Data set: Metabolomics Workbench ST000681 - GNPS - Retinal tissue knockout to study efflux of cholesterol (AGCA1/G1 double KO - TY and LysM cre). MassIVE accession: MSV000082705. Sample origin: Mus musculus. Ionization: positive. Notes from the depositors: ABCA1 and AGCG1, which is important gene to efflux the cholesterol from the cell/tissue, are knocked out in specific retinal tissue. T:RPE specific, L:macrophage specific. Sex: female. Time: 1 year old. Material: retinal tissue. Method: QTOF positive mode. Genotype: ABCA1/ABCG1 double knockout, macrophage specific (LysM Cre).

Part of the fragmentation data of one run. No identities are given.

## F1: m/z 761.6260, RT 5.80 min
184.0735; 31.1
311.2597; 2.9
597.4877; 36.7
703.5739; 100.0
738.5154; 41.9

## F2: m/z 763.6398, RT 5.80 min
184.0735; 14.9
577.5178; 10.7
578.5225; 100.0
597.4872; 4.0
621.4845; 6.8
622.4913; 97.9
703.5750; 74.7
704.5797; 2.1
705.5756; 18.1
738.5175; 6.5
761.6010; 20.4

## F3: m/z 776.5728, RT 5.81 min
184.0728; 16.8
577.5190; 6.4
578.5224; 68.7
621.4896; 4.9
622.4882; 68.0
703.5765; 6.5
705.5805; 8.5
763.5153; 100.0
776.5777; 59.0

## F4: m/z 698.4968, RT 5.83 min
413.3255; 3.6
547.3973; 4.9
577.5158; 16.0
651.5341; 100.0
681.4722; 5.9

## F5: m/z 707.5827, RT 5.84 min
86.0975; 2.5
124.9998; 5.7
184.0730; 100.0
184.9611; 3.7
185.0754; 40.2
497.3429; 2.5
651.5372; 3.7
705.2888; 11.4

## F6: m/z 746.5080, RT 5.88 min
184.0733; 35.3
359.2580; 6.2
388.2620; 4.3
605.4886; 2.0
730.5931; 15.1
732.5593; 82.0
744.4919; 3.0
744.5573; 100.0

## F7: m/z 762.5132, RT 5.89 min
184.0741; 44.2
577.5196; 13.0
621.4883; 11.0
756.5562; 100.0
762.5201; 22.2

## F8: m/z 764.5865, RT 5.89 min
184.0742; 32.7
337.2752; 3.4
577.5199; 23.6
579.5316; 4.1
621.4893; 21.3
623.5040; 40.1
706.5392; 100.0
756.5577; 68.8
762.5257; 40.4

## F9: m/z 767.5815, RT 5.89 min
184.0739; 25.9
337.2757; 4.1
577.5195; 15.8
578.5220; 64.2
579.5319; 3.4
621.4856; 9.4
623.5040; 53.8
706.5385; 100.0
709.5560; 3.3
750.5370; 7.7
756.5515; 39.4
762.5189; 14.9
762.6049; 4.6
764.5453; 80.4

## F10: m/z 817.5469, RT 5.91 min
184.0744; 61.5
219.1749; 3.6
685.5672; 2.1
703.5763; 100.0
817.5480; 11.9

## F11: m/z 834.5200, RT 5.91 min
184.0738; 6.9
185.0770; 0.8
207.9986; 8.4
219.1756; 0.7
341.3077; 0.7
627.5322; 4.0
649.5153; 10.5
651.5347; 0.7
703.5740; 17.1
747.4905; 3.0
817.5421; 5.7
831.8755; 0.7
834.5296; 100.0

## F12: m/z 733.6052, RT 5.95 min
125.0002; 3.9
184.0734; 100.0
185.0760; 30.5
706.5450; 18.2
731.2200; 8.8

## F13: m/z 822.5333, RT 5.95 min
124.9993; 2.4
184.0735; 100.0
185.0765; 15.5
733.5575; 94.8

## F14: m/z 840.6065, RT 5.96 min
184.0741; 20.4
651.5342; 12.6
653.5485; 3.7
654.5496; 4.0
655.5580; 21.2
699.5183; 3.7
733.5556; 33.3
782.5643; 4.8
822.6010; 100.0

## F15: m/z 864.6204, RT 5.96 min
184.0738; 12.0
806.5677; 100.0
822.6014; 3.5
840.5592; 2.1
864.6221; 29.8

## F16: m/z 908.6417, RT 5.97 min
184.0738; 41.4
185.0768; 8.8
186.0780; 2.7
723.5322; 20.1
806.5690; 100.0
807.5665; 17.5
808.5745; 2.4
864.6196; 8.3
905.7059; 2.0

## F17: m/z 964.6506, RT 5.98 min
184.0734; 3.4
723.5368; 5.7
745.5075; 2.0
806.5714; 7.0
807.5681; 2.1
869.5096; 3.3
906.5989; 21.7
908.6029; 100.0
928.5876; 24.5
964.6506; 5.3

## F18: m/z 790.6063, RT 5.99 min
184.0729; 18.2
369.3517; 9.2
404.3868; 5.3
549.4865; 4.8
571.4691; 11.0
603.5311; 33.9
605.5381; 15.6
649.5118; 14.5
695.4510; 19.6
732.5514; 92.5
754.5352; 100.0

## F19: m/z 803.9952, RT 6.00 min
184.0730; 21.9
369.3521; 8.4
549.4885; 2.7
571.4601; 4.1
603.5374; 19.0
604.5455; 3.8
605.5385; 16.8
649.5232; 16.6
695.4589; 8.5
732.5555; 100.0
754.5314; 69.1
790.5676; 42.6

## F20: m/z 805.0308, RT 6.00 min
184.0726; 13.6
369.3562; 7.3
404.3943; 3.3
549.4834; 2.1
571.4729; 8.5
603.5273; 12.0
603.5568; 5.2
604.5324; 2.8
605.5439; 16.0
649.5198; 17.1
695.4587; 4.2
695.4865; 2.3
732.5502; 100.0
754.5346; 57.7
790.5591; 29.6
790.6246; 7.8

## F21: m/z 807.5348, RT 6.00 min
86.0975; 3.2
124.9998; 8.1
184.0728; 100.0
184.8562; 6.7
184.9653; 4.4
185.0746; 29.0
496.3393; 3.6
497.3431; 3.2
551.3323; 2.1
624.5031; 2.6
805.0013; 21.0

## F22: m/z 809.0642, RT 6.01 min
124.9996; 3.7
184.0731; 100.0
185.0760; 25.9
186.0777; 9.6

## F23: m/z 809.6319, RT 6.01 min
125.0002; 2.8
184.0733; 100.0
185.0763; 43.7
186.0778; 30.8
187.0807; 4.0
806.9962; 8.7

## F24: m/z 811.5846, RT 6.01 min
184.0733; 28.1
185.0765; 12.4
186.0777; 9.9
626.5228; 3.3
809.5797; 100.0
811.5828; 53.1

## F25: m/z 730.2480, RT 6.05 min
184.0736; 74.1
185.0766; 8.2
705.5911; 100.0

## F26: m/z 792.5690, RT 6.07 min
125.0000; 2.8
170.0575; 2.2
184.0738; 80.3
185.0775; 2.2
496.3456; 2.4
603.5338; 70.8
623.5029; 36.9
651.5317; 6.2
732.5549; 100.0
733.5577; 6.2
734.5599; 44.5
775.5494; 6.2
792.5640; 83.3

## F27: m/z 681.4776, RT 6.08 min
117.0743; 2.3
119.0862; 100.0
133.0664; 4.4
177.1194; 2.5
552.5067; 18.9
593.6804; 2.0
621.2932; 9.7
681.4740; 87.1

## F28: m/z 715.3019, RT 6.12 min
184.0768; 2.0
252.2680; 4.7
256.2641; 2.5
264.2695; 58.0
282.2769; 5.2
490.4889; 2.1
502.5040; 10.0
504.5211; 2.7
520.5085; 44.5
538.5298; 2.5
681.4698; 75.2
682.5591; 100.0
683.4752; 6.1
698.5091; 29.1
700.5714; 36.3

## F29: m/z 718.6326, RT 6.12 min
86.0977; 2.6
125.0005; 5.9
184.0736; 100.0
184.9614; 4.4
185.0760; 40.1
681.4785; 3.2
682.5654; 4.1
700.5829; 17.9
716.3036; 8.0

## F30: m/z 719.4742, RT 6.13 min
125.0004; 2.0
184.0739; 100.0
185.0768; 30.4
186.0782; 10.1
701.5839; 3.9
717.3062; 2.5
